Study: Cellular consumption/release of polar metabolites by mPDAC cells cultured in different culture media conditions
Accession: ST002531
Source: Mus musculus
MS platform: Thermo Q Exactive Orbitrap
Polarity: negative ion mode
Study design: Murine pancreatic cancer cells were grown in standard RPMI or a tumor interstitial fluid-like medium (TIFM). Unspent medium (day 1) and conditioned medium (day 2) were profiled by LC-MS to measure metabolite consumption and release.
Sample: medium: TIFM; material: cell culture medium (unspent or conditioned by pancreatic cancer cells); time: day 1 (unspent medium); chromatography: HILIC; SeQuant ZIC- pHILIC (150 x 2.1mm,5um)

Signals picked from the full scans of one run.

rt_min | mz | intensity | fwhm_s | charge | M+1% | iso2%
8.10 | 135.041 | 6.9e4 | 18 | - | - | -
8.10 | 187.111 | 6.7e4 | 12 | - | - | -
8.10 | 502.107 | 4.8e4 | 6 | - | - | -
8.10 | 85.162 | 3.8e4 | 12 | - | - | -
8.11 | 477.241 | 1.0e5 | 12 | - | - | -
8.11 | 156.103 | 1.0e5 | 14 | - | - | -
8.11 | 318.149 | 6.6e4 | 15 | - | - | -
8.11 | 91.041 | 5.3e4 | 7 | - | - | -
8.11 | 152.923 | 4.7e4 | 20 | - | - | -
8.11 | 80.040 | 4.6e4 | 14 | - | - | -
8.11 | 173.091 | 4.5e4 | 9 | - | - | -
8.13 | 394.213 | 2.0e5 | 21 | - | - | -
8.13 | 156.054 | 1.4e5 | 8 | - | - | -
8.13 | 424.130 | 1.2e5 | 18 | - | - | -
8.13 | 156.102 | 1.2e5 | 14 | - | - | -
8.13 | 381.120 | 9.4e4 | 18 | - | - | -
8.13 | 163.114 | 6.3e4 | 92 | - | - | -
8.13 | 131.036 | 4.5e4 | 13 | - | - | -
8.13 | 130.847 | 4.4e4 | 18 | - | - | -
8.13 | 85.192 | 4.2e4 | 7 | - | - | -
8.13 | 109.239 | 3.8e4 | 16 | - | - | -
8.13 | 104.414 | 3.8e4 | 19 | - | - | -
8.13 | 122.977 | 3.5e4 | 18 | - | - | -
8.15 | 80.289 | 2.0e5 | 14 | - | - | -
8.15 | 123.049 | 1.3e5 | 14 | - | - | -
8.15 | 132.031 | 1.1e5 | 13 | - | - | -
8.15 | 312.163 | 1.1e5 | 14 | - | - | -
8.15 | 334.995 | 1.0e5 | 8 | - | - | -
8.15 | 77.015 | 8.9e4 | 15 | - | - | -
8.15 | 662.396 | 8.3e4 | 11 | - | - | -
8.15 | 423.936 | 7.9e4 | 8 | - | - | -
8.15 | 238.130 | 7.5e4 | 32 | - | - | -
8.15 | 350.361 | 7.0e4 | 14 | - | - | -
8.15 | 183.969 | 7.0e4 | 88 | - | - | -
8.15 | 259.051 | 6.4e4 | 18 | - | - | -
8.15 | 294.400 | 6.3e4 | 15 | - | - | -
8.15 | 411.497 | 6.1e4 | 11 | - | - | -
8.15 | 149.317 | 5.8e4 | 12 | - | - | -
8.15 | 245.159 | 5.8e4 | 15 | - | - | -
8.15 | 115.603 | 5.7e4 | 14 | - | - | -
8.15 | 541.276 | 5.7e4 | 14 | - | - | -
8.15 | 97.521 | 5.6e4 | 7 | - | - | -
8.15 | 241.096 | 5.5e4 | 7 | - | - | -
8.15 | 162.539 | 5.5e4 | 13 | - | - | -
8.15 | 586.766 | 5.3e4 | 16 | - | - | -
8.15 | 136.087 | 5.2e4 | 18 | - | - | -
8.15 | 119.946 | 5.1e4 | 12 | - | - | -
8.15 | 128.692 | 5.1e4 | 15 | - | - | -
8.15 | 115.004 | 4.7e4 | 26 | - | - | -
8.15 | 94.773 | 4.6e4 | 15 | - | - | -
8.15 | 753.677 | 4.6e4 | 11 | - | - | -
8.15 | 221.008 | 4.5e4 | 18 | - | - | -
8.15 | 138.026 | 4.2e4 | 13 | - | - | -
8.15 | 82.274 | 3.4e4 | 21 | - | - | -
8.15 | 72.690 | 3.2e4 | 16 | - | - | -
8.15 | 85.200 | 3.0e4 | 9 | - | - | -
8.17 | 136.053 | 2.3e5 | 9 | - | - | -
8.17 | 191.053 | 1.1e5 | 20 | - | - | -
8.17 | 96.010 | 1.1e5 | 8 | - | - | -
8.17 | 484.230 | 1.1e5 | 6 | - | - | -
8.17 | 94.978 | 9.4e4 | 15 | - | - | -
8.17 | 159.541 | 8.9e4 | 15 | - | - | -
8.17 | 76.040 | 8.9e4 | 9 | - | - | -
8.17 | 189.078 | 8.8e4 | 28 | - | - | -
8.17 | 91.950 | 7.7e4 | 14 | - | - | -
8.17 | 301.903 | 7.4e4 | 14 | - | - | -
8.17 | 216.296 | 6.3e4 | 14 | - | - | -
8.17 | 168.752 | 6.3e4 | 15 | - | - | -
8.17 | 92.470 | 5.8e4 | 15 | - | - | -
8.17 | 89.044 | 5.8e4 | 12 | - | - | -
8.17 | 271.321 | 5.8e4 | 15 | - | - | -
8.17 | 265.150 | 5.7e4 | 20 | - | - | -
8.17 | 218.072 | 5.7e4 | 19 | - | - | -
8.17 | 188.418 | 5.1e4 | 14 | - | - | -
8.17 | 144.137 | 5.1e4 | 15 | - | - | -
8.17 | 85.250 | 5.1e4 | 14 | - | - | -
8.17 | 155.718 | 4.9e4 | 14 | - | - | -
8.17 | 197.527 | 4.8e4 | 19 | - | - | -
8.17 | 179.925 | 4.8e4 | 15 | - | - | -
8.17 | 107.594 | 4.7e4 | 18 | - | - | -
8.17 | 74.844 | 4.7e4 | 16 | - | - | -
8.17 | 109.794 | 4.7e4 | 13 | - | - | -
8.17 | 103.898 | 4.7e4 | 14 | - | - | -
8.17 | 125.902 | 4.7e4 | 15 | - | - | -
8.17 | 117.436 | 4.6e4 | 18 | - | - | -
8.17 | 86.409 | 4.5e4 | 13 | - | - | -
8.17 | 237.872 | 4.5e4 | 15 | - | - | -
8.17 | 90.031 | 4.4e4 | 15 | - | - | -
8.17 | 74.208 | 4.4e4 | 7 | - | - | -
8.17 | 82.637 | 3.9e4 | 12 | - | - | -
8.17 | 71.795 | 3.7e4 | 15 | - | - | -
8.17 | 111.491 | 3.5e4 | 7 | - | - | -
8.17 | 113.227 | 3.5e4 | 19 | - | - | -
8.17 | 93.007 | 3.4e4 | 18 | - | - | -
8.17 | 141.648 | 3.3e4 | 15 | - | - | -
8.19 | 118.042 | 1.8e5 | 14 | - | - | -
8.19 | 198.036 | 1.7e5 | 24 | - | - | -
8.19 | 159.482 | 1.7e5 | 7 | - | - | -
8.19 | 154.064 | 1.4e5 | 13 | - | - | -
8.19 | 637.922 | 1.3e5 | 9 | - | - | -
8.19 | 262.051 | 1.1e5 | 14 | - | - | -
8.19 | 242.043 | 9.4e4 | 9 | - | - | -
8.19 | 159.423 | 8.8e4 | 12 | - | - | -
8.19 | 523.381 | 8.6e4 | 11 | - | - | -
8.19 | 662.406 | 8.1e4 | 9 | - | - | -
8.19 | 154.072 | 8.0e4 | 13 | - | - | -
8.19 | 261.086 | 7.7e4 | 16 | - | - | -
8.19 | 261.000 | 6.9e4 | 11 | - | - | -
8.19 | 294.404 | 6.5e4 | 7 | - | - | -
8.19 | 98.808 | 6.3e4 | 11 | - | - | -
8.19 | 232.614 | 6.1e4 | 13 | - | - | -
8.19 | 80.966 | 5.7e4 | 20 | - | - | -
8.19 | 133.993 | 5.7e4 | 15 | - | - | -
8.19 | 85.194 | 5.5e4 | 11 | - | - | -
8.19 | 133.056 | 5.3e4 | 8 | - | - | -
8.19 | 256.745 | 5.2e4 | 14 | - | - | -
8.19 | 250.853 | 4.9e4 | 15 | - | - | -
8.19 | 98.940 | 4.5e4 | 15 | - | - | -
8.19 | 96.132 | 4.4e4 | 15 | - | - | -
8.19 | 108.137 | 4.4e4 | 14 | - | - | -
8.19 | 439.123 | 4.4e4 | 5 | - | - | -
8.19 | 89.206 | 4.2e4 | 16 | - | - | -
8.19 | 74.210 | 4.1e4 | 15 | - | - | -
8.19 | 75.009 | 4.0e4 | 14 | - | - | -
8.19 | 80.141 | 3.8e4 | 16 | - | - | -
8.19 | 87.592 | 3.7e4 | 18 | - | - | -
8.19 | 70.628 | 3.4e4 | 16 | - | - | -
8.19 | 105.986 | 3.4e4 | 18 | - | - | -
8.19 | 86.021 | 3.2e4 | 13 | - | - | -
8.21 | 236.006 | 2.2e5 | 27 | - | - | -
8.21 | 425.126 | 2.0e5 | 18 | - | - | -
8.21 | 230.988 | 2.0e5 | 94 | - | - | -
8.21 | 240.062 | 1.8e5 | 16 | - | - | -
8.21 | 156.057 | 1.4e5 | 13 | - | - | -
8.21 | 156.053 | 1.3e5 | 9 | - | - | -
8.21 | 343.134 | 1.1e5 | 14 | - | - | -
8.21 | 188.095 | 1.1e5 | 40 | - | - | -
8.21 | 261.054 | 1.0e5 | 20 | - | - | -
8.21 | 359.137 | 9.8e4 | 11 | - | - | -
8.21 | 269.089 | 7.4e4 | 9 | - | - | -
8.21 | 423.940 | 6.8e4 | 14 | - | - | -
8.21 | 384.524 | 5.9e4 | 14 | - | - | -
8.21 | 250.851 | 5.8e4 | 16 | - | - | -
8.21 | 256.742 | 5.6e4 | 20 | - | - | -
8.21 | 321.213 | 5.5e4 | 8 | - | - | -
8.21 | 184.705 | 5.3e4 | 18 | - | - | -
8.21 | 282.002 | 5.2e4 | 14 | - | - | -
8.21 | 105.003 | 5.2e4 | 15 | - | - | -
8.21 | 115.005 | 4.8e4 | 34 | - | - | -
8.21 | 137.988 | 4.6e4 | 40 | - | - | -
8.21 | 99.419 | 4.2e4 | 19 | - | - | -
8.21 | 119.313 | 4.0e4 | 15 | - | - | -
8.21 | 115.957 | 3.9e4 | 11 | - | - | -
8.21 | 75.477 | 3.8e4 | 16 | - | - | -
8.21 | 98.026 | 3.8e4 | 27 | - | - | -
8.21 | 114.935 | 3.6e4 | 22 | - | - | -
8.21 | 227.530 | 3.6e4 | 11 | - | - | -
8.21 | 123.869 | 3.1e4 | 9 | - | - | -
8.23 | 238.004 | 2.3e5 | 27 | - | - | -
8.23 | 156.067 | 2.0e5 | 14 | - | - | -
8.23 | 156.098 | 2.0e5 | 11 | - | - | -
8.23 | 157.086 | 1.6e5 | 14 | - | - | -
8.23 | 417.141 | 1.3e5 | 16 | - | - | -
8.23 | 169.100 | 1.2e5 | 39 | - | - | -
8.23 | 282.036 | 9.6e4 | 16 | - | - | -
8.23 | 156.027 | 8.2e4 | 13 | - | - | -
8.23 | 865.166 | 7.9e4 | 13 | - | - | -
8.23 | 117.930 | 7.7e4 | 118 | - | - | -
8.23 | 321.095 | 7.7e4 | 12 | - | - | -
8.23 | 335.149 | 7.1e4 | 12 | - | - | -
8.23 | 398.134 | 6.0e4 | 8 | - | - | -
8.23 | 90.446 | 3.7e4 | 15 | - | - | -
8.23 | 345.182 | 3.4e4 | 22 | - | - | -
8.23 | 140.835 | 3.4e4 | 16 | - | - | -
8.25 | 262.107 | 2.7e5 | 12 | - | - | -
8.25 | 273.103 | 1.1e5 | 13 | - | - | -
8.25 | 284.027 | 7.2e4 | 9 | - | - | -
8.25 | 293.178 | 6.7e4 | 40 | - | - | -
8.25 | 188.425 | 4.7e4 | 6 | - | - | -
8.25 | 108.030 | 4.4e4 | 7 | - | - | -
8.25 | 173.090 | 3.3e4 | 9 | - | - | -
8.27 | 399.130 | 2.4e5 | 20 | - | - | -
8.27 | 156.089 | 1.9e5 | 20 | - | - | -
8.27 | 753.684 | 4.9e4 | 7 | - | - | -
8.27 | 189.098 | 3.1e4 | 11 | - | - | -
8.27 | 287.177 | 3.0e4 | 9 | - | - | -
8.27 | 98.781 | 2.5e4 | 7 | - | - | -
8.29 | 323.050 | 7.7e4 | 19 | - | - | -
8.29 | 334.973 | 6.7e4 | 6 | - | - | -
8.29 | 384.167 | 5.0e4 | 9 | - | - | -
8.29 | 149.047 | 4.4e4 | 6 | - | - | -
8.29 | 662.390 | 4.0e4 | 7 | - | - | -
8.29 | 328.167 | 3.5e4 | 9 | - | - | -
8.29 | 157.052 | 3.2e4 | 30 | - | - | -
8.31 | 227.080 | 2.6e5 | 13 | - | - | -
8.31 | 276.014 | 1.2e5 | 18 | - | - | -
8.31 | 503.104 | 1.1e5 | 22 | - | - | -
8.31 | 301.128 | 9.1e4 | 13 | - | - | -
8.31 | 495.118 | 6.7e4 | 25 | - | - | -
8.31 | 311.171 | 5.4e4 | 28 | - | - | -
8.31 | 225.073 | 5.2e4 | 8 | - | - | -
8.31 | 238.130 | 5.2e4 | 31 | - | - | -
8.31 | 140.987 | 4.8e4 | 14 | - | - | -
8.31 | 187.063 | 4.0e4 | 6 | - | - | -
8.31 | 81.046 | 2.3e4 | 21 | - | - | -
8.31 | 77.970 | 2.0e4 | 23 | - | - | -
8.33 | 163.987 | 5.9e4 | 5 | - | - | -
8.33 | 502.107 | 5.0e4 | 9 | - | - | -
8.33 | 208.995 | 4.5e4 | 7 | - | - | -
8.33 | 179.036 | 3.2e4 | 8 | - | - | -
8.33 | 122.977 | 3.0e4 | 10 | - | - | -
8.33 | 152.031 | 2.7e4 | 12 | - | - | -
8.33 | 359.980 | 2.6e4 | 7 | - | - | -
8.35 | 304.984 | 8.0e4 | 8 | - | - | -
8.35 | 242.105 | 5.8e4 | 38 | - | - | -
8.35 | 170.084 | 2.2e4 | 13 | - | - | -
8.35 | 238.110 | 2.2e4 | 25 | - | - | -
8.37 | 278.987 | 7.9e4 | 13 | - | - | -
8.37 | 215.094 | 4.8e4 | 19 | - | - | -
8.37 | 116.026 | 2.4e4 | 23 | - | - | -
8.39 | 416.010 | 2.2e5 | 14 | 1 | 19 | 13
8.39 | 354.035 | 1.2e5 | 14 | - | - | -
8.39 | 94.978 | 1.1e5 | 7 | - | - | -
8.39 | 286.973 | 4.0e4 | 8 | - | - | -
8.39 | 511.998 | 3.6e4 | 14 | - | - | -
8.39 | 258.003 | 3.4e4 | 9 | - | - | -
8.39 | 135.046 | 3.3e4 | 31 | - | - | -
8.39 | 401.047 | 2.3e4 | 7 | - | - | -
8.41 | 294.024 | 5.8e4 | 18 | - | - | -
8.41 | 415.014 | 5.3e4 | 15 | - | - | -
8.41 | 172.951 | 4.5e4 | 7 | - | - | -
8.41 | 493.987 | 4.3e4 | 12 | - | - | -
8.41 | 128.998 | 2.7e4 | 37 | - | - | -
8.41 | 432.013 | 2.4e4 | 8 | - | - | -
8.41 | 143.073 | 2.2e4 | 32 | - | - | -
8.41 | 119.036 | 2.1e4 | 35 | - | - | -
8.43 | 302.675 | 2.9e4 | 12 | - | - | -
8.43 | 334.993 | 2.4e4 | 14 | - | - | -
8.43 | 127.949 | 2.3e4 | 32 | - | - | -
8.43 | 179.086 | 2.1e4 | 5 | - | - | -
8.43 | 201.079 | 2.0e4 | 12 | - | - | -
8.45 | 174.963 | 1.1e5 | 30 | - | - | -
8.45 | 94.990 | 4.3e4 | 14 | - | - | -
8.45 | 668.031 | 2.2e4 | 8 | - | - | -
8.47 | 101.025 | 2.0e5 | 13 | - | - | -
8.47 | 185.008 | 3.9e4 | 14 | - | - | -
8.47 | 141.018 | 3.7e4 | 13 | - | - | -
8.47 | 199.002 | 2.9e4 | 38 | - | - | -
8.47 | 160.099 | 2.7e4 | 11 | - | - | -
8.47 | 343.066 | 2.4e4 | 20 | - | - | -
8.47 | 133.925 | 2.4e4 | 33 | - | - | -
8.47 | 221.157 | 2.1e4 | 14 | - | - | -
8.49 | 411.093 | 9.9e4 | 26 | - | - | -
8.49 | 130.052 | 3.6e4 | 14 | - | - | -
8.49 | 225.001 | 2.6e4 | 7 | - | - | -
8.51 | 211.051 | 6.3e4 | 15 | - | - | -
8.51 | 302.003 | 2.7e4 | 25 | - | - | -
8.51 | 362.061 | 2.6e4 | 26 | - | - | -
8.51 | 167.059 | 2.2e4 | 26 | - | - | -
8.51 | 349.727 | 2.2e4 | 11 | - | - | -
8.51 | 240.146 | 2.0e4 | 7 | - | - | -
8.53 | 272.885 | 2.1e5 | 32 | - | - | -
8.53 | 195.908 | 1.8e5 | 33 | - | - | -
8.53 | 236.955 | 6.4e4 | 26 | - | - | -
8.53 | 196.905 | 5.8e4 | 33 | - | - | -
8.53 | 192.913 | 5.0e4 | 37 | - | - | -
8.53 | 237.952 | 5.0e4 | 27 | - | - | -
8.53 | 86.000 | 4.3e4 | 6 | - | - | -
8.53 | 186.108 | 3.1e4 | 10 | - | - | -
8.55 | 136.045 | 5.4e4 | 13 | - | - | -
8.55 | 273.885 | 4.6e4 | 31 | - | - | -
8.55 | 361.010 | 3.9e4 | 15 | - | - | -
8.55 | 344.130 | 3.4e4 | 14 | - | - | -
8.55 | 215.058 | 3.0e4 | 19 | - | - | -
8.55 | 113.025 | 2.5e4 | 15 | - | - | -
8.55 | 662.390 | 2.2e4 | 6 | - | - | -
8.55 | 159.472 | 2.0e4 | 11 | - | - | -
8.57 | 414.879 | 3.3e4 | 10 | - | - | -
8.57 | 137.992 | 3.1e4 | 24 | - | - | -
8.57 | 320.898 | 2.8e4 | 27 | - | - | -
8.57 | 290.896 | 2.6e4 | 24 | - | - | -
8.57 | 175.956 | 2.6e4 | 25 | 2 | 39 | -
8.57 | 206.952 | 2.4e4 | 29 | - | - | -
8.57 | 172.971 | 2.2e4 | 24 | - | - | -
8.59 | 155.948 | 5.8e4 | 27 | - | - | -
8.59 | 120.058 | 4.1e4 | 12 | - | - | -
8.59 | 350.864 | 4.1e4 | 29 | - | - | -
8.59 | 215.035 | 3.4e4 | 12 | - | - | -
8.61 | 277.966 | 5.7e4 | 35 | - | - | -
8.61 | 175.063 | 3.7e4 | 13 | - | - | -
8.61 | 242.054 | 2.8e4 | 15 | - | - | -
8.61 | 293.893 | 2.8e4 | 16 | - | - | -
8.61 | 406.906 | 2.5e4 | 32 | - | - | -
8.61 | 412.095 | 2.2e4 | 25 | - | - | -
8.63 | 181.083 | 2.3e5 | 11 | - | - | -
8.63 | 179.058 | 7.4e4 | 19 | - | - | -
8.63 | 286.061 | 5.8e4 | 10 | - | - | -
8.63 | 356.053 | 5.0e4 | 12 | - | - | -
8.63 | 159.478 | 3.8e4 | 18 | - | - | -
8.63 | 326.143 | 3.3e4 | 11 | - | - | -
8.63 | 149.996 | 2.7e4 | 15 | - | - | -
8.63 | 662.401 | 2.0e4 | 5 | - | - | -
8.65 | 313.011 | 6.6e4 | 11 | - | - | -
8.65 | 370.872 | 6.1e4 | 21 | - | - | -
8.65 | 172.951 | 6.0e4 | 19 | - | - | -
8.65 | 184.090 | 5.7e4 | 11 | - | - | -
8.65 | 112.053 | 4.0e4 | 43 | - | - | -
8.65 | 339.008 | 3.4e4 | 14 | - | - | -
8.65 | 91.041 | 3.1e4 | 25 | - | - | -
8.65 | 104.005 | 2.9e4 | 10 | - | - | -
8.67 | 135.031 | 2.0e5 | 11 | - | - | -
8.67 | 276.023 | 3.4e4 | 14 | - | - | -
8.67 | 164.985 | 3.2e4 | 41 | - | - | -
8.67 | 294.891 | 2.3e4 | 23 | - | - | -
8.67 | 320.997 | 2.2e4 | 7 | - | - | -
8.67 | 204.915 | 2.0e4 | 31 | - | - | -
8.69 | 164.040 | 2.3e5 | 12 | - | - | -
8.69 | 233.926 | 1.4e5 | 29 | - | - | -
8.69 | 135.946 | 6.9e4 | 45 | - | - | -
8.69 | 94.990 | 3.9e4 | 7 | - | - | -
8.69 | 156.945 | 3.8e4 | 23 | - | - | -
8.69 | 138.041 | 2.3e4 | 7 | - | - | -
8.69 | 314.933 | 2.2e4 | 26 | - | - | -
8.69 | 383.118 | 2.0e4 | 11 | - | - | -
8.69 | 484.883 | 1.9e4 | 17 | - | - | -
8.71 | 338.007 | 1.5e5 | 12 | - | - | -
8.71 | 234.924 | 8.9e4 | 31 | - | - | -
8.71 | 228.934 | 5.5e4 | 25 | - | - | -
8.71 | 421.002 | 5.2e4 | 10 | - | - | -
8.71 | 312.901 | 5.1e4 | 21 | - | - | -
8.71 | 106.070 | 4.1e4 | 10 | - | - | -
8.71 | 256.238 | 3.4e4 | 36 | - | - | -
8.71 | 308.998 | 3.0e4 | 13 | - | - | -
8.71 | 233.976 | 3.0e4 | 22 | - | - | -
8.71 | 171.053 | 3.0e4 | 7 | - | - | -
8.71 | 415.985 | 2.8e4 | 10 | - | - | -
8.73 | 313.934 | 1.3e5 | 27 | - | - | -
8.73 | 94.984 | 1.1e5 | 25 | - | - | -
8.73 | 296.085 | 4.1e4 | 13 | - | - | -
8.73 | 274.882 | 3.6e4 | 21 | - | - | -
8.73 | 294.906 | 2.7e4 | 31 | - | - | -
8.75 | 102.057 | 2.0e5 | 16 | - | - | -
8.75 | 292.894 | 1.0e5 | 26 | - | - | -
8.75 | 115.034 | 6.8e4 | 10 | - | - | -
8.75 | 184.970 | 4.4e4 | 31 | - | - | -
8.75 | 134.974 | 4.4e4 | 22 | - | - | -
8.75 | 143.036 | 3.1e4 | 33 | - | - | -
8.75 | 104.004 | 2.8e4 | 14 | - | - | -
8.75 | 499.153 | 2.4e4 | 26 | - | - | -
8.75 | 485.138 | 2.3e4 | 25 | - | - | -
8.75 | 371.872 | 1.9e4 | 13 | - | - | -
8.77 | 311.904 | 8.3e4 | 24 | - | - | -
8.77 | 298.916 | 5.8e4 | 31 | - | - | -
8.77 | 173.083 | 5.0e4 | 12 | - | - | -
8.77 | 146.047 | 3.8e4 | 14 | - | - | -
8.77 | 166.015 | 3.6e4 | 8 | - | - | -
8.77 | 220.938 | 2.7e4 | 35 | - | - | -
8.77 | 865.184 | 1.9e4 | 12 | - | - | -
8.79 | 233.108 | 6.3e4 | 11 | - | - | -
8.79 | 169.851 | 6.3e4 | 6 | - | - | -
8.79 | 212.053 | 5.5e4 | 14 | - | - | -
8.79 | 340.989 | 5.0e4 | 8 | - | - | -
8.79 | 167.853 | 4.0e4 | 7 | - | - | -
8.79 | 172.953 | 3.9e4 | 5 | - | - | -
8.79 | 293.980 | 3.5e4 | 7 | - | - | -
8.81 | 94.985 | 9.2e4 | 20 | - | - | -
8.81 | 216.020 | 5.9e4 | 11 | - | - | -
8.81 | 182.034 | 5.3e4 | 8 | - | - | -
8.81 | 162.962 | 4.8e4 | 30 | - | - | -
8.81 | 94.972 | 4.7e4 | 7 | - | - | -
8.81 | 187.094 | 4.4e4 | 11 | - | - | -
8.81 | 120.013 | 3.8e4 | 10 | - | - | -
8.81 | 94.990 | 3.5e4 | 26 | - | - | -
8.81 | 358.884 | 3.4e4 | 14 | - | - | -
8.81 | 389.986 | 3.4e4 | 6 | - | - | -
8.81 | 91.031 | 3.1e4 | 30 | - | - | -
8.81 | 337.901 | 2.4e4 | 30 | - | - | -
8.81 | 398.876 | 2.4e4 | 29 | - | - | -
8.81 | 157.125 | 2.3e4 | 33 | - | - | -
8.81 | 272.924 | 2.1e4 | 23 | - | - | -
8.81 | 297.156 | 2.0e4 | 13 | - | - | -
8.83 | 238.004 | 2.1e5 | 11 | - | - | -
8.83 | 194.942 | 4.3e4 | 35 | - | - | -
8.83 | 258.984 | 3.5e4 | 13 | - | - | -
8.85 | 236.006 | 2.3e5 | 11 | - | - | -
8.85 | 410.840 | 7.0e4 | 12 | - | - | -
8.85 | 248.947 | 3.8e4 | 10 | - | - | -
8.85 | 115.922 | 2.7e4 | 25 | - | - | -
8.85 | 222.767 | 2.3e4 | 6 | - | - | -
8.85 | 297.920 | 2.2e4 | 31 | - | - | -
8.85 | 267.020 | 2.1e4 | 6 | - | - | -
8.85 | 360.891 | 2.0e4 | 20 | - | - | -
8.87 | 256.881 | 2.5e5 | 13 | - | - | -
8.87 | 408.842 | 7.3e4 | 10 | - | - | -
8.87 | 178.817 | 5.4e4 | 11 | - | - | -
8.87 | 212.787 | 3.3e4 | 5 | - | - | -
8.87 | 246.949 | 3.0e4 | 8 | - | - | -
8.89 | 251.065 | 8.8e4 | 16 | - | - | -
8.89 | 214.785 | 8.1e4 | 7 | - | - | -
8.89 | 314.851 | 6.8e4 | 12 | - | - | -
